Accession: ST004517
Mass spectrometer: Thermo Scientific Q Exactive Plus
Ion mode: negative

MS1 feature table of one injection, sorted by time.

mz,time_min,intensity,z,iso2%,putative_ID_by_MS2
170.997,0.80,1.3e6,-,-,
359.084,0.80,1.2e6,-,-,
190.072,0.80,1.1e6,-,-,
139.007,0.81,5.2e7,-,-,
308.099,0.81,2.9e7,1,-,C11H18NO9-
135.030,0.81,2.0e7,-,-,
256.060,0.81,1.9e7,-,-,
386.131,0.81,7.7e6,-,-,
223.046,0.81,6.8e6,-,-,C7H11O8-
258.057,0.81,5.5e6,1,-,
428.141,0.81,4.8e6,-,-,
549.167,0.81,4.5e6,1,-,
360.097,0.81,4.1e6,-,-,
356.120,0.81,3.7e6,-,-,
237.062,0.81,3.5e6,-,-,C8H13O8-
367.136,0.81,3.1e6,-,-,
247.094,0.81,2.9e6,-,-,
418.112,0.81,2.9e6,-,-,
159.078,0.81,2.7e6,-,-,
141.003,0.81,2.1e6,-,-,
87.009,0.81,1.3e6,-,-,
414.126,0.81,1.3e6,-,-,
347.075,0.81,1.3e6,-,-,
329.109,0.81,1.1e6,-,-,
131.035,0.81,1.1e6,-,-,
179.056,0.83,3.3e7,1,-,
209.067,0.83,1.1e7,-,-,C7H13O7-
266.088,0.83,1.0e7,1,-,C9H16NO8-
283.078,0.83,8.4e6,-,-,
191.056,0.83,5.4e6,-,-,
275.089,0.83,5.4e6,-,-,C10H15N2O7-
220.083,0.83,4.1e6,-,-,C8H14NO6-
236.078,0.83,3.1e6,-,-,
400.146,0.83,2.7e6,-,-,
217.083,0.83,1.9e6,-,-,
101.024,0.83,1.8e6,-,-,
221.030,0.83,1.7e6,-,-,
357.104,0.83,1.6e6,1,-,
351.057,0.83,1.5e6,-,-,
311.099,0.83,1.4e6,-,-,
359.120,0.83,1.3e6,-,-,
409.147,0.83,1.2e6,-,-,
412.146,0.83,1.1e6,-,-,
280.104,0.84,5.6e6,-,-,C10H18NO8-
119.035,0.84,5.6e6,-,-,
163.061,0.84,4.2e6,-,-,
177.041,0.84,3.6e6,-,-,
105.019,0.84,2.7e6,-,-,
163.025,0.84,2.3e6,-,-,
319.115,0.84,1.8e6,-,-,
369.104,0.84,1.5e6,-,-,
365.120,0.84,1.4e6,-,-,
207.051,0.84,1.3e6,-,-,
150.049,0.84,1.3e6,-,-,
133.014,0.85,1.6e8,-,-,C4H5O5-
202.072,0.85,2.5e7,1,-,C8H12NO5-
147.030,0.85,2.0e7,1,-,
191.020,0.85,1.2e7,-,-,Citric acid; C6H8O7 [M-H]-
290.088,0.85,8.9e6,-,-,C11H16NO8-
243.062,0.85,8.4e6,-,-,
267.074,0.85,6.6e6,1,-,
188.057,0.85,4.5e6,-,-,
251.079,0.85,4.3e6,-,-,C10H11N4O4-
172.062,0.85,4.2e6,-,-,C7H10NO4-
411.108,0.85,4.0e6,-,-,
160.062,0.85,4.0e6,-,-,
289.068,0.85,4.0e6,-,-,
193.072,0.85,3.2e6,-,-,
282.085,0.85,3.2e6,-,-,
245.114,0.85,3.1e6,1,-,
273.073,0.85,3.1e6,1,11,
129.019,0.85,2.8e6,-,-,
304.104,0.85,2.6e6,-,-,
493.179,0.85,2.3e6,-,-,
221.067,0.85,2.3e6,-,-,C8H13O7-
536.210,0.85,2.2e6,1,-,
227.068,0.85,2.2e6,-,-,
515.126,0.85,2.1e6,-,-,
243.099,0.85,2.0e6,-,-,
335.146,0.85,1.9e6,-,-,
145.014,0.85,1.8e6,-,-,
406.183,0.85,1.8e6,-,-,
204.088,0.85,1.7e6,-,-,
349.162,0.85,1.6e6,-,-,
173.093,0.85,1.6e6,-,-,
372.105,0.85,1.5e6,-,-,
295.067,0.85,1.5e6,-,-,
215.104,0.85,1.5e6,-,-,
405.152,0.85,1.4e6,-,-,
379.172,0.85,1.4e6,-,-,
292.104,0.85,1.3e6,-,-,
158.046,0.85,1.2e6,-,-,
354.105,0.85,1.1e6,-,-,
218.067,0.85,1.1e6,-,-,
128.035,0.86,2.9e7,1,-,
103.004,0.86,1.1e7,-,-,
189.041,0.86,2.1e6,-,-,C7H9O6-
182.046,0.86,1.6e6,-,-,
159.066,0.88,1.4e7,1,-,
205.072,0.88,2.1e6,1,-,C8H13O6-
478.204,0.89,1.6e6,1,-,C19H32N3O11-
175.025,0.90,1.4e7,1,-,
142.051,0.90,1.3e7,1,-,C6H8NO3-
89.024,0.90,8.1e6,1,-,
133.051,0.90,5.8e6,1,-,
241.083,0.90,2.9e6,1,-,C10H13N2O5-
100.040,0.90,2.4e6,-,-,C4H6NO2-
130.051,0.90,2.4e6,-,-,
157.014,0.90,2.4e6,-,-,
186.041,0.90,2.3e6,1,-,C7H8NO5-
287.089,0.92,4.6e6,1,2,C11H15N2O7-
130.087,0.92,3.2e6,1,-,
205.036,0.92,2.3e6,1,-,C7H9O7-
161.046,0.92,2.1e6,1,-,
179.002,0.92,1.9e6,-,-,
117.019,0.93,1.3e7,1,1,
115.004,0.93,1.1e7,1,1,
188.093,0.94,1.1e6,-,-,C8H14NO4-
225.088,1.00,3.8e6,1,-,
164.072,1.00,2.1e6,-,-,Phenylalanine; C9H11NO2 [M-H]-
89.024,1.20,1.1e6,-,-,
88.988,1.23,1.7e6,-,-,
133.014,1.24,1.7e7,1,1,
175.061,1.25,4.3e7,1,1,
351.130,1.25,1.8e6,1,-,C14H23O10-
128.035,1.27,6.0e7,1,-,
147.030,1.27,3.8e7,1,1,
151.026,1.27,3.7e7,1,1,
202.072,1.27,3.1e7,1,1,
89.024,1.27,1.4e7,1,-,
135.031,1.27,1.4e7,1,-,
243.062,1.27,1.3e7,1,2,
191.020,1.27,1.2e7,1,1,Citric acid; C6H8O7 [M-H]-
148.044,1.27,1.1e7,-,-,
290.088,1.27,8.9e6,1,-,C11H16NO8-
160.062,1.27,7.4e6,1,-,
103.004,1.27,7.3e6,1,-,
372.105,1.27,6.3e6,1,-,
129.019,1.27,5.7e6,1,-,
111.020,1.27,4.9e6,1,-,
122.025,1.27,3.5e6,-,-,
163.061,1.27,3.1e6,1,-,
193.072,1.27,3.0e6,1,-,
446.142,1.27,2.9e6,-,-,
411.108,1.27,2.4e6,1,-,
186.041,1.27,2.2e6,-,-,
333.094,1.27,2.1e6,-,-,
167.021,1.27,2.1e6,-,-,
172.062,1.27,2.1e6,-,-,C7H10NO4-
229.083,1.27,1.8e6,1,-,
419.131,1.27,1.7e6,1,-,
204.088,1.27,1.6e6,-,-,
177.041,1.27,1.4e6,-,-,
119.035,1.27,1.4e6,-,-,
180.034,1.27,1.4e6,-,-,
418.147,1.27,1.4e6,1,-,
145.014,1.27,1.3e6,-,-,
515.126,1.27,1.3e6,1,-,
405.115,1.27,1.2e6,1,-,
347.074,1.27,1.2e6,-,-,
354.106,1.27,1.1e6,-,-,
101.024,1.27,1.1e6,-,-,
405.152,1.27,1.1e6,-,-,
391.100,1.27,1.1e6,-,-,
133.051,1.28,1.1e7,-,-,
289.068,1.28,6.1e6,1,3,
260.078,1.28,3.2e6,1,-,C10H14NO7-
243.099,1.28,2.1e6,1,-,
215.104,1.28,1.7e6,1,-,C9H15N2O4-
407.167,1.28,1.4e6,1,-,
377.120,1.28,1.3e6,-,-,
160.044,1.28,1.1e6,-,-,
188.057,1.32,2.8e6,1,-,N-acetyl-dl-glutamic acid; C7H11NO5 [M-H]-
506.199,1.34,5.3e6,1,5,C20H32N3O12-
205.036,1.34,1.3e6,1,-,
180.067,1.35,4.6e7,1,-,
377.157,1.35,2.8e6,1,2,C15H25N2O9-
245.115,1.36,4.3e6,1,-,C10H17N2O5-
340.140,1.36,4.1e6,1,2,C16H22NO7-
225.088,1.36,2.1e6,1,-,
361.141,1.36,1.1e6,1,-,C18H21N2O6-
409.093,1.36,1.1e6,1,6,
203.104,1.36,1.1e6,1,-,
159.066,1.37,6.7e7,1,1,
205.072,1.37,1.1e7,1,1,C8H13O6-
189.041,1.37,4.5e6,1,-,C7H9O6-
130.051,1.39,3.6e6,1,-,
164.072,1.39,1.3e6,-,-,Phenylalanine; C9H11NO2 [M-H]-
115.004,1.43,1.3e7,1,1,
254.071,1.43,3.6e6,1,4,
335.146,1.43,3.5e6,1,3,
179.002,1.44,1.9e6,1,4,C5H7O5S-
175.025,1.45,1.5e7,1,1,
157.014,1.45,2.9e6,1,-,
282.085,1.47,9.1e6,1,1,
117.019,1.48,2.6e7,1,1,
142.051,1.48,1.6e7,1,1,
100.040,1.48,3.1e6,1,-,
186.041,1.48,2.6e6,1,-,C7H8NO5-
373.089,1.48,1.8e6,1,-,C14H17N2O10-
267.074,1.49,1.2e7,1,1,
273.073,1.49,6.6e6,1,-,
227.068,1.49,5.1e6,1,1,
173.093,1.49,3.0e6,1,-,Gly-Val; C7H14N2O3 [M-H]-
217.120,1.51,2.2e6,1,-,
290.063,1.52,1.2e6,1,-,
231.099,1.55,2.5e6,1,1,
185.093,1.55,1.3e6,1,-,C8H13N2O3-
245.115,1.57,3.6e6,1,1,C10H17N2O5-
130.087,1.61,9.9e6,1,-,
133.051,1.61,2.6e6,1,-,
407.168,1.61,1.3e6,1,4,C16H27N2O10-
161.046,1.62,2.8e6,1,-,C6H9O5-
218.104,1.62,1.6e6,1,-,pantothenic acid; C9H17NO5 [M-H]-
259.130,1.62,1.2e6,1,-,C11H19N2O5-
205.036,1.63,3.0e6,1,1,C7H9O7-
266.090,1.64,4.7e6,1,1,
125.036,1.65,1.5e6,1,-,
251.079,1.71,1.0e7,1,1,
182.046,1.73,1.4e6,1,-,
163.061,1.84,1.4e6,1,1,
103.040,1.91,1.3e6,1,-,
147.066,2.02,1.2e6,-,-,
147.066,2.10,3.2e6,1,1,C6H11O4-
131.035,2.21,7.1e6,1,1,
215.140,2.30,1.4e6,1,-,
245.115,2.35,1.2e6,1,1,C10H17N2O5-
164.072,2.37,2.4e6,-,-,
164.072,2.43,5.8e6,-,-,
406.183,2.46,1.9e6,1,3,C16H28N3O9-
115.040,2.47,1.3e6,1,-,
287.089,2.61,1.3e7,1,2,C11H15N2O7-
241.083,2.61,6.6e6,1,-,C10H13N2O5-
406.162,2.62,1.9e6,1,3,
304.079,2.63,5.7e6,1,-,
89.024,2.65,1.2e6,-,-,
164.072,2.69,3.0e7,1,-,
131.035,3.02,6.9e6,-,-,
87.045,3.08,1.1e6,1,-,
131.035,3.08,1.1e7,1,1,
225.088,3.19,8.0e6,1,1,C10H13N2O4-
187.109,3.20,3.2e6,1,1,
89.024,3.20,1.1e6,-,-,
245.114,3.33,1.6e6,1,1,C10H17N2O5-
259.130,3.36,1.6e6,1,1,C11H19N2O5-
218.103,3.40,1.4e7,1,1,pantothenic acid; C9H17NO5 [M-H]-
281.099,3.40,1.5e6,1,-,C9H17N2O8-
207.088,3.50,1.4e6,1,-,
478.204,3.80,1.3e6,1,-,C19H32N3O11-
245.114,3.82,2.1e6,1,1,C10H17N2O5-
277.119,3.93,1.3e6,1,1,
165.031,3.95,1.4e6,1,-,
554.141,3.95,1.2e6,1,4,
117.056,4.10,2.3e6,-,-,
117.056,4.14,4.0e6,1,1,
299.136,4.15,3.2e6,1,1,C12H19N4O5-
460.230,4.22,1.7e6,1,4,C20H34N3O9-
243.135,4.37,1.4e6,1,1,
229.156,4.40,1.7e6,1,-,
161.082,4.40,1.4e6,1,-,C7H13O4-
259.130,4.47,2.4e6,1,-,C11H19N2O5-
158.082,4.47,1.8e6,1,-,
203.083,4.52,1.9e7,1,-,
389.193,4.53,1.7e6,1,2,C17H29N2O8-
407.172,4.53,1.6e6,1,3,C22H23N4O4-
386.147,4.54,1.9e6,1,3,
494.178,4.54,1.5e6,1,4,
251.114,4.55,3.9e6,1,-,
181.051,4.57,2.1e6,1,-,
227.140,4.57,4.1e6,1,1,C11H19N2O3-
259.130,4.71,3.2e6,1,1,C11H19N2O5-
520.251,4.75,3.5e6,1,5,
232.119,4.87,3.3e6,1,1,
478.204,4.90,3.0e6,1,4,
209.093,4.90,2.2e6,1,-,
476.261,4.91,1.9e6,1,4,
391.209,4.93,2.5e6,1,3,
129.056,4.95,5.0e6,-,-,
241.108,4.95,4.2e6,1,1,C12H17O5-
129.056,4.98,6.2e6,1,1,
465.118,5.01,2.0e6,1,3,
562.273,5.03,2.2e6,1,5,
295.140,5.13,4.4e6,1,2,
460.230,5.16,7.5e6,1,4,C20H34N3O9-
293.115,5.16,2.8e6,1,1,
153.019,5.16,1.5e6,1,-,
161.082,5.25,1.8e6,1,-,
287.161,5.28,3.3e6,1,-,
206.046,5.34,4.3e6,1,1,
478.204,5.34,1.2e6,1,3,
298.141,5.34,1.3e6,1,2,
562.273,5.35,2.5e6,1,5,
455.204,5.37,2.0e6,1,4,
181.051,5.44,7.4e6,1,1,
165.019,5.45,1.1e6,-,-,
129.056,5.46,5.4e6,-,-,
405.224,5.53,6.8e6,1,3,
339.166,5.59,4.7e6,1,2,
268.135,5.59,3.8e6,1,1,
165.019,5.61,2.8e6,-,-,
460.230,5.64,2.5e6,1,4,
223.109,5.64,1.9e6,1,-,
121.030,5.66,1.9e6,1,-,
165.019,5.68,1.2e7,1,1,
301.177,5.68,5.1e6,1,2,
305.070,5.68,3.7e6,1,4,
229.098,5.69,3.8e6,1,1,
421.137,5.92,1.1e6,1,4,C18H21N4O8-
301.177,5.96,9.3e6,1,2,C14H25N2O5-
383.192,5.98,4.5e6,1,3,
285.171,6.00,8.3e6,1,2,
229.098,6.00,1.2e6,1,-,
448.230,6.01,2.1e6,1,4,
281.140,6.11,2.6e6,1,1,
131.071,6.13,7.4e6,1,1,
121.030,6.13,1.4e6,1,-,
301.177,6.14,3.0e6,1,-,
427.219,6.32,3.8e6,1,3,
448.230,6.34,2.3e6,1,4,
159.066,6.52,1.3e6,-,-,
225.113,6.53,1.7e7,1,1,C12H17O4-
239.093,6.53,2.0e6,1,1,C12H15O5-
159.066,6.55,2.2e6,1,-,
471.245,6.61,3.5e6,1,5,
403.209,6.64,1.5e6,1,3,
209.046,6.67,3.5e6,1,1,C10H9O5-
439.209,6.71,1.2e6,1,4,
520.252,6.73,3.4e6,1,5,
1110.557,6.77,1.2e6,1,21,
227.129,6.84,1.2e6,1,-,
515.271,6.88,3.2e6,1,5,
321.146,6.90,2.0e6,1,2,
374.173,6.91,1.4e6,1,2,
540.257,6.92,1.6e6,1,6,
173.082,6.92,1.7e6,1,1,
544.245,6.95,1.9e6,1,4,
476.262,6.98,1.7e6,1,5,
165.056,6.99,4.7e6,1,-,
195.067,6.99,3.8e6,1,-,
165.056,7.01,6.6e6,1,-,C9H9O3-
225.077,7.03,2.2e6,1,-,
165.056,7.09,5.7e6,-,-,C9H9O3-
597.183,7.09,2.5e6,1,7,
559.298,7.12,2.6e6,1,6,
603.324,7.35,2.3e6,1,7,
679.798,7.39,1.9e6,2,-,
679.377,7.43,1.1e6,1,7,
647.350,7.55,2.1e6,1,7,
723.403,7.61,1.7e6,1,9,
526.242,7.65,3.6e6,1,5,
186.114,7.65,1.3e6,1,-,C9H16NO3-
490.278,7.70,2.5e6,1,4,
691.376,7.74,1.6e6,1,8,
435.145,7.76,1.1e6,1,3,
767.452,7.78,1.8e6,1,10,
422.176,7.84,1.7e6,1,3,
735.403,7.91,1.4e6,1,10,
241.109,7.94,4.0e6,1,1,
811.479,7.95,2.4e6,1,11,
422.176,7.96,2.4e6,1,3,
1152.568,7.99,6.9e6,1,23,
283.068,8.03,2.0e6,1,6,
167.072,8.06,1.1e6,1,-,
779.452,8.07,1.2e6,1,11,
855.532,8.10,2.1e6,1,12,
145.087,8.11,1.5e6,1,-,
476.262,8.17,1.1e6,1,4,
187.098,8.19,3.2e6,-,-,
187.098,8.22,7.9e6,1,1,
823.480,8.22,1.1e6,1,12,
899.561,8.24,2.0e6,1,13,
549.258,8.28,1.5e6,1,6,
245.140,8.33,2.0e6,1,1,
943.572,8.39,2.1e6,1,16,
243.124,8.40,4.8e6,1,1,
445.191,8.42,1.4e6,1,2,
987.600,8.51,1.9e6,1,16,
445.191,8.56,1.4e6,1,3,
1031.628,8.64,1.7e6,1,17,
677.284,8.68,1.6e6,1,10,
413.201,8.70,1.6e6,1,3,
271.167,8.71,1.2e6,1,-,C13H23N2O4-
568.289,8.73,1.2e6,1,7,
317.152,8.76,2.5e6,1,2,
1075.636,8.76,1.6e6,1,19,
459.171,8.79,1.1e6,1,3,
199.098,8.84,1.8e6,1,1,
443.176,8.87,1.4e6,1,2,
1119.663,8.87,1.3e6,1,20,
315.136,8.89,1.6e6,-,-,
243.125,8.93,2.7e6,1,1,4-Oxododecanedioic acid; C12H20O5 [M-H]-
297.099,8.93,2.4e6,1,2,
283.119,8.96,7.7e6,1,2,
1163.690,8.97,1.1e6,1,21,
317.151,9.03,5.1e6,1,2,
253.051,9.19,3.2e6,1,1,
607.262,9.24,1.1e6,1,7,
112.986,9.27,1.1e6,-,-,
316.136,9.35,1.4e6,2,-,
651.288,9.40,1.3e6,-,-,
